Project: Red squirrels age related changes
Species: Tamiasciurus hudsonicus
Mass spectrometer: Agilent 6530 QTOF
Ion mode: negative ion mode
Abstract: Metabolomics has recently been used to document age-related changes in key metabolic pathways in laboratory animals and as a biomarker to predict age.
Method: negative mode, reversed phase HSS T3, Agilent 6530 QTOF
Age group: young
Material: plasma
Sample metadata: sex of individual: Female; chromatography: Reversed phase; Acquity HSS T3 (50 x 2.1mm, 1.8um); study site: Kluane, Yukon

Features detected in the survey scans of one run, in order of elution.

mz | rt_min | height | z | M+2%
199.850 | 25.54 | 8.6e2 | - | -
806.591 | 25.55 | 3.8e3 | 1 | -
874.581 | 25.55 | 1.3e3 | 1 | -
860.541 | 25.56 | 1.3e3 | - | -
796.566 | 25.56 | 9.8e2 | - | -
102.941 | 25.57 | 2.9e3 | - | -
172.870 | 25.57 | 9.4e2 | - | -
794.535 | 25.59 | 1.1e3 | - | -
726.545 | 25.59 | 3.5e3 | 1 | -
834.554 | 25.59 | 1.4e3 | - | -
184.903 | 25.59 | 1.1e3 | - | -
284.880 | 25.60 | 1.2e3 | - | -
912.591 | 25.60 | 1.1e3 | 1 | -
844.608 | 25.61 | 3.4e3 | 1 | 26
184.908 | 25.61 | 1.4e3 | - | -
259.871 | 25.61 | 1.1e3 | - | -
402.858 | 25.61 | 8.5e2 | - | -
164.921 | 25.63 | 1.6e3 | - | -
135.898 | 25.63 | 1.1e3 | - | -
130.878 | 25.63 | 1.0e3 | - | -
137.897 | 25.63 | 8.7e2 | - | -
200.858 | 25.64 | 1.8e3 | - | -
284.876 | 25.64 | 1.3e3 | - | -
145.032 | 25.64 | 1.0e3 | - | -
104.953 | 25.65 | 1.0e3 | - | -
268.847 | 25.65 | 9.2e2 | - | -
132.869 | 25.66 | 1.4e3 | - | -
183.856 | 25.67 | 1.3e3 | - | -
199.850 | 25.67 | 8.8e2 | - | -
102.934 | 25.68 | 3.0e3 | - | -
209.834 | 25.68 | 9.2e2 | - | -
448.893 | 25.68 | 9.0e2 | - | -
249.844 | 25.68 | 8.3e2 | - | -
840.614 | 25.69 | 1.6e3 | 1 | -
278.875 | 25.69 | 1.3e3 | - | -
191.860 | 25.69 | 9.2e2 | - | -
303.899 | 25.69 | 1.6e3 | - | -
289.918 | 25.70 | 1.7e3 | - | -
752.561 | 25.70 | 1.1e3 | 1 | -
199.805 | 25.70 | 8.8e2 | - | -
215.957 | 25.70 | 7.9e2 | - | -
338.911 | 25.71 | 8.1e2 | - | -
147.927 | 25.71 | 7.9e2 | - | -
362.946 | 25.72 | 3.3e3 | - | -
221.903 | 25.72 | 1.6e3 | - | -
148.931 | 25.72 | 1.1e3 | - | -
160.843 | 25.72 | 1.1e3 | - | -
338.905 | 25.72 | 9.0e2 | - | -
960.552 | 25.73 | 1.3e3 | - | -
456.219 | 25.73 | 8.1e2 | - | -
980.537 | 25.73 | 7.9e2 | - | -
918.554 | 25.74 | 3.2e3 | - | -
962.562 | 25.74 | 1.7e3 | 1 | 23
428.187 | 25.74 | 1.2e3 | - | -
171.945 | 25.74 | 1.2e3 | - | -
194.925 | 25.74 | 1.0e3 | - | -
952.554 | 25.74 | 9.7e2 | 1 | -
487.306 | 25.74 | 8.3e2 | - | -
363.948 | 25.74 | 1.3e3 | - | -
187.939 | 25.74 | 8.7e2 | - | -
816.612 | 25.75 | 2.5e3 | 1 | -
744.554 | 25.75 | 2.5e3 | 1 | -
376.927 | 25.75 | 1.3e3 | - | -
948.525 | 25.75 | 7.9e2 | 1 | 102
919.555 | 25.76 | 2.2e3 | 1 | 16
904.542 | 25.76 | 1.0e3 | 1 | 36
219.953 | 25.76 | 1.0e3 | - | -
883.547 | 25.76 | 9.2e2 | - | -
958.553 | 25.77 | 2.7e3 | 1 | -
986.539 | 25.77 | 1.6e3 | 1 | -
489.283 | 25.77 | 1.5e3 | - | -
880.537 | 25.77 | 1.3e3 | 1 | -
796.551 | 25.77 | 1.1e3 | - | -
952.546 | 25.77 | 8.2e2 | - | -
728.559 | 25.78 | 3.1e3 | 1 | 18
195.811 | 25.78 | 1.8e3 | - | -
970.583 | 25.78 | 1.3e3 | - | -
884.587 | 25.78 | 9.7e2 | - | -
354.912 | 25.78 | 8.2e2 | - | -
203.886 | 25.79 | 9.9e2 | - | -
197.808 | 25.79 | 1.7e3 | - | -
120.909 | 25.80 | 9.5e2 | - | -
338.908 | 25.81 | 8.6e2 | - | -
257.860 | 25.81 | 8.5e2 | - | -
352.918 | 25.82 | 1.8e3 | - | -
184.908 | 25.82 | 1.3e3 | - | -
268.847 | 25.82 | 1.1e3 | - | -
303.899 | 25.83 | 1.4e3 | - | -
855.658 | 25.84 | 1.5e3 | 1 | 24
381.240 | 25.84 | 8.1e2 | - | -
830.593 | 25.86 | 9.5e2 | - | -
230.872 | 25.87 | 1.6e3 | - | -
255.234 | 25.87 | 1.1e3 | - | -
268.850 | 25.88 | 9.0e2 | - | -
230.870 | 25.89 | 1.7e3 | - | -
860.543 | 25.90 | 1.2e3 | - | -
184.902 | 25.90 | 9.8e2 | - | -
402.853 | 25.90 | 8.7e2 | - | -
278.873 | 25.91 | 1.4e3 | - | -
270.846 | 25.91 | 9.6e2 | - | -
